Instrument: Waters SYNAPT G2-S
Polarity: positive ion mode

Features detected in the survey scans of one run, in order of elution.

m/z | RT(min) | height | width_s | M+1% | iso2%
401.2688 | 20.95 | 5.4e2 | 37 | - | -
184.1693 | 20.95 | 5.3e2 | 103 | - | -
389.2480 | 20.95 | 4.4e2 | 36 | - | -
104.1073 | 21.03 | 2.5e3 | 49 | - | -
629.3110 | 21.03 | 1.0e3 | 74 | - | -
252.1706 | 21.03 | 7.8e2 | 251 | - | -
523.3045 | 21.03 | 5.7e2 | 17 | - | -
529.3835 | 21.03 | 4.3e2 | 41 | - | -
752.2334 | 21.09 | 2.9e3 | 371 | - | -
750.5606 | 21.09 | 1.1e3 | 91 | 56 | -
371.3231 | 21.09 | 7.3e2 | 49 | - | -
788.5941 | 21.09 | 5.8e2 | 66 | - | -
762.2019 | 21.09 | 5.5e2 | 34 | - | -
179.0357 | 21.09 | 5.2e2 | 78 | - | -
748.5522 | 21.09 | 4.8e2 | 61 | - | -
746.5657 | 21.09 | 4.3e2 | 37 | - | -
297.2182 | 21.09 | 3.8e2 | 46 | - | -
813.6128 | 21.17 | 9.4e2 | 102 | - | -
322.7130 | 21.17 | 8.2e2 | 176 | - | -
607.3848 | 21.17 | 7.3e2 | 29 | - | -
144.9277 | 21.17 | 6.8e2 | 90 | - | -
773.5820 | 21.17 | 6.0e2 | 58 | - | -
242.2866 | 21.17 | 5.9e2 | 29 | - | -
371.3283 | 21.17 | 5.3e2 | 37 | - | -
309.1868 | 21.17 | 3.7e2 | 37 | - | -
309.2196 | 21.23 | 7.9e2 | 29 | - | -
788.6147 | 21.23 | 7.2e2 | 42 | - | -
745.5424 | 21.23 | 6.9e2 | 37 | - | -
266.9993 | 21.23 | 6.7e2 | 107 | - | -
577.5150 | 21.23 | 5.9e2 | 49 | - | -
692.4539 | 21.23 | 4.9e2 | 24 | - | -
347.7355 | 21.23 | 4.9e2 | 54 | - | -
289.7764 | 21.23 | 3.6e2 | 24 | - | -
687.2095 | 21.29 | 2.5e3 | 42 | - | -
175.1453 | 21.29 | 5.4e2 | 54 | - | -
509.3645 | 21.29 | 5.0e2 | 37 | - | -
181.1581 | 21.29 | 4.7e2 | 41 | - | -
752.6396 | 21.29 | 4.2e2 | 46 | - | -
758.5643 | 21.29 | 4.0e2 | 29 | - | -
325.2096 | 21.29 | 3.8e2 | 29 | - | -
311.2034 | 21.37 | 7.6e2 | 58 | - | -
283.1750 | 21.37 | 6.3e2 | 29 | - | -
669.6147 | 21.37 | 6.2e2 | 49 | - | -
801.6226 | 21.37 | 6.1e2 | 37 | - | -
334.6922 | 21.37 | 5.0e2 | 54 | - | -
270.3159 | 21.37 | 4.0e2 | 73 | - | -
787.6239 | 21.37 | 3.9e2 | 41 | - | -
702.4111 | 21.43 | 9.9e2 | 37 | - | -
846.6878 | 21.43 | 9.3e2 | 37 | - | -
839.6322 | 21.43 | 8.4e2 | 42 | - | -
517.3401 | 21.43 | 7.8e2 | 34 | - | -
706.1196 | 21.43 | 7.1e2 | 54 | - | -
591.3829 | 21.43 | 6.8e2 | 180 | - | -
347.3104 | 21.43 | 6.2e2 | 46 | - | -
696.4436 | 21.43 | 4.8e2 | 34 | - | -
221.1154 | 21.43 | 4.1e2 | 49 | - | -
831.6686 | 21.51 | 1.1e3 | 49 | - | -
237.1602 | 21.51 | 9.7e2 | 86 | - | -
607.3967 | 21.51 | 8.1e2 | 61 | - | -
575.4977 | 21.51 | 7.4e2 | 41 | - | -
437.2071 | 21.51 | 6.7e2 | 25 | - | -
632.1157 | 21.51 | 6.1e2 | 34 | - | -
307.2023 | 21.51 | 6.0e2 | 32 | - | -
283.0477 | 21.51 | 5.6e2 | 42 | - | -
837.5929 | 21.51 | 5.5e2 | 20 | - | -
774.5879 | 21.51 | 4.7e2 | 53 | - | -
833.6857 | 21.51 | 4.3e2 | 61 | - | -
369.4297 | 21.57 | 6.6e2 | 86 | - | -
709.4480 | 21.57 | 6.1e2 | 120 | - | -
304.7437 | 21.57 | 6.0e2 | 41 | - | -
622.3944 | 21.57 | 5.2e2 | 25 | - | -
762.5584 | 21.57 | 5.1e2 | 25 | - | -
723.4612 | 21.57 | 4.7e2 | 41 | - | -
731.1276 | 21.65 | 9.2e2 | 49 | - | -
327.3837 | 21.65 | 8.8e2 | 29 | - | -
673.3448 | 21.65 | 6.4e2 | 29 | - | -
407.3355 | 21.65 | 5.9e2 | 95 | - | -
605.3900 | 21.65 | 5.2e2 | 32 | - | -
733.5474 | 21.65 | 4.9e2 | 41 | - | -
308.2217 | 21.65 | 4.8e2 | 46 | - | -
819.6744 | 21.65 | 4.4e2 | 41 | - | -
843.6737 | 21.71 | 2.2e3 | 91 | - | -
789.6408 | 21.71 | 1.0e3 | 66 | - | -
753.2375 | 21.71 | 7.3e2 | 46 | - | -
835.5896 | 21.71 | 7.1e2 | 74 | - | -
665.4574 | 21.71 | 6.9e2 | 144 | - | -
476.3039 | 21.71 | 6.7e2 | 75 | - | -
649.4201 | 21.71 | 6.5e2 | 58 | - | -
335.1667 | 21.71 | 5.7e2 | 32 | - | -
719.5218 | 21.71 | 5.4e2 | 53 | - | -
641.5857 | 21.71 | 4.7e2 | 41 | - | -
720.5148 | 21.71 | 4.7e2 | 29 | - | -
829.6717 | 21.77 | 1.2e3 | 63 | - | -
818.6590 | 21.77 | 8.9e2 | 90 | - | -
814.6321 | 21.77 | 8.7e2 | 131 | - | -
512.4125 | 21.77 | 7.1e2 | 136 | - | -
382.2566 | 21.77 | 7.0e2 | 37 | - | -
685.4346 | 21.77 | 6.3e2 | 46 | - | -
790.5934 | 21.77 | 5.9e2 | 82 | - | -
318.2787 | 21.77 | 5.7e2 | 87 | - | -
266.1927 | 21.77 | 5.2e2 | 29 | - | -
457.2693 | 21.77 | 5.2e2 | 54 | - | -
686.5417 | 21.77 | 4.1e2 | 34 | - | -
365.1330 | 21.77 | 3.9e2 | 29 | - | -
299.1618 | 21.77 | 3.7e2 | 46 | - | -
817.6485 | 21.85 | 1.0e3 | 58 | - | -
335.1222 | 21.85 | 9.0e2 | 73 | - | -
547.3570 | 21.85 | 8.4e2 | 129 | - | -
413.2681 | 21.85 | 8.0e2 | 41 | - | -
343.0736 | 21.85 | 7.6e2 | 246 | - | -
760.5771 | 21.85 | 5.6e2 | 44 | - | -
454.2106 | 21.85 | 5.6e2 | 137 | - | -
659.4805 | 21.85 | 4.8e2 | 29 | - | -
740.4664 | 21.85 | 4.4e2 | 83 | - | -
842.6570 | 21.91 | 7.1e2 | 25 | - | -
244.7878 | 21.91 | 6.9e2 | 87 | - | -
322.1343 | 21.91 | 6.7e2 | 157 | - | -
632.1107 | 21.91 | 5.3e2 | 66 | - | -
405.2231 | 21.91 | 5.1e2 | 20 | - | -
689.4877 | 21.91 | 4.6e2 | 29 | - | -
782.1502 | 21.99 | 9.0e2 | 54 | - | -
561.3724 | 21.99 | 8.4e2 | 165 | - | -
523.2993 | 21.99 | 7.6e2 | 61 | - | -
679.4392 | 21.99 | 7.4e2 | 32 | - | -
479.2751 | 21.99 | 7.4e2 | 182 | - | -
635.4122 | 21.99 | 7.0e2 | 234 | - | -
732.5452 | 21.99 | 6.3e2 | 66 | - | -
429.2949 | 21.99 | 5.5e2 | 42 | - | -
790.6450 | 21.99 | 5.1e2 | 22 | - | -
776.5771 | 21.99 | 4.8e2 | 58 | - | -
439.1897 | 22.05 | 9.6e2 | 44 | - | -
717.3704 | 22.05 | 7.2e2 | 75 | - | -
428.3715 | 22.05 | 7.0e2 | 115 | - | -
703.4993 | 22.05 | 6.1e2 | 107 | - | -
441.3221 | 22.05 | 5.6e2 | 58 | - | -
828.6475 | 22.05 | 5.6e2 | 46 | - | -
441.2961 | 22.05 | 5.3e2 | 100 | - | -
437.2339 | 22.05 | 5.3e2 | 61 | - | -
119.0870 | 22.05 | 5.2e2 | 29 | - | -
193.1467 | 22.05 | 4.8e2 | 44 | - | -
816.6403 | 22.13 | 9.0e2 | 61 | - | -
611.3543 | 22.13 | 8.7e2 | 197 | - | -
225.1960 | 22.13 | 5.7e2 | 83 | - | -
691.4877 | 22.13 | 5.4e2 | 58 | - | -
775.6194 | 22.13 | 5.4e2 | 66 | - | -
297.2170 | 22.13 | 5.2e2 | 20 | - | -
162.9000 | 22.13 | 5.0e2 | 75 | - | -
301.0733 | 22.13 | 4.9e2 | 29 | - | -
256.9629 | 22.13 | 4.7e2 | 34 | - | -
430.2430 | 22.13 | 4.6e2 | 66 | - | -
325.1889 | 22.13 | 3.6e2 | 32 | - | -
803.6382 | 22.19 | 1.3e3 | 46 | - | -
608.3909 | 22.19 | 7.3e2 | 29 | - | -
505.1029 | 22.19 | 6.8e2 | 41 | - | -
812.6026 | 22.19 | 6.6e2 | 61 | - | -
290.2061 | 22.19 | 5.3e2 | 49 | - | -
375.2140 | 22.25 | 1.5e3 | 119 | - | -
836.2470 | 22.25 | 1.3e3 | 20 | - | -
577.3679 | 22.25 | 1.0e3 | 32 | - | -
832.6776 | 22.25 | 8.1e2 | 83 | - | -
210.1857 | 22.25 | 6.7e2 | 32 | - | -
523.4679 | 22.25 | 6.4e2 | 37 | - | -
283.1740 | 22.25 | 5.1e2 | 61 | - | -
246.1825 | 22.25 | 5.0e2 | 66 | - | -
717.5097 | 22.33 | 7.9e2 | 153 | - | -
719.5260 | 22.33 | 7.8e2 | 66 | - | -
389.3957 | 22.33 | 5.9e2 | 49 | - | -
737.4748 | 22.33 | 5.9e2 | 66 | - | -
271.1516 | 22.33 | 5.7e2 | 86 | - | -
677.4658 | 22.33 | 5.6e2 | 32 | - | -
373.2186 | 22.33 | 5.4e2 | 66 | - | -
331.1508 | 22.33 | 4.7e2 | 87 | - | -
760.5637 | 22.33 | 4.7e2 | 41 | - | -
552.5065 | 22.33 | 4.0e2 | 53 | - | -
591.3905 | 22.39 | 6.5e2 | 63 | - | -
283.0491 | 22.39 | 6.2e2 | 99 | - | -
804.6158 | 22.39 | 6.1e2 | 46 | - | -
473.3217 | 22.39 | 6.1e2 | 95 | - | -
158.0126 | 22.39 | 4.8e2 | 66 | - | -
603.5214 | 22.39 | 4.5e2 | 32 | - | -
843.6954 | 22.47 | 1.1e3 | 54 | - | -
523.3057 | 22.47 | 7.0e2 | 49 | - | -
389.1919 | 22.47 | 5.7e2 | 58 | - | -
796.7333 | 22.47 | 5.5e2 | 131 | - | -
705.4830 | 22.47 | 5.4e2 | 49 | - | -
733.5358 | 22.47 | 5.3e2 | 24 | - | -
822.7548 | 22.47 | 4.9e2 | 78 | - | -
789.5900 | 22.47 | 4.8e2 | 32 | - | -
816.6655 | 22.47 | 4.8e2 | 24 | - | -
709.1236 | 22.47 | 4.6e2 | 54 | - | -
213.8474 | 22.47 | 4.5e2 | 120 | - | -
820.7321 | 22.47 | 4.4e2 | 54 | - | -
745.5505 | 22.53 | 1.2e3 | 44 | - | -
689.2029 | 22.53 | 7.0e2 | 44 | - | -
816.6269 | 22.53 | 6.8e2 | 75 | - | -
759.5763 | 22.53 | 6.0e2 | 37 | - | -
692.4897 | 22.53 | 4.9e2 | 34 | - | -
540.4448 | 22.53 | 3.5e2 | 25 | - | -
366.1596 | 22.61 | 9.8e2 | 260 | - | -
761.5979 | 22.61 | 8.3e2 | 41 | - | -
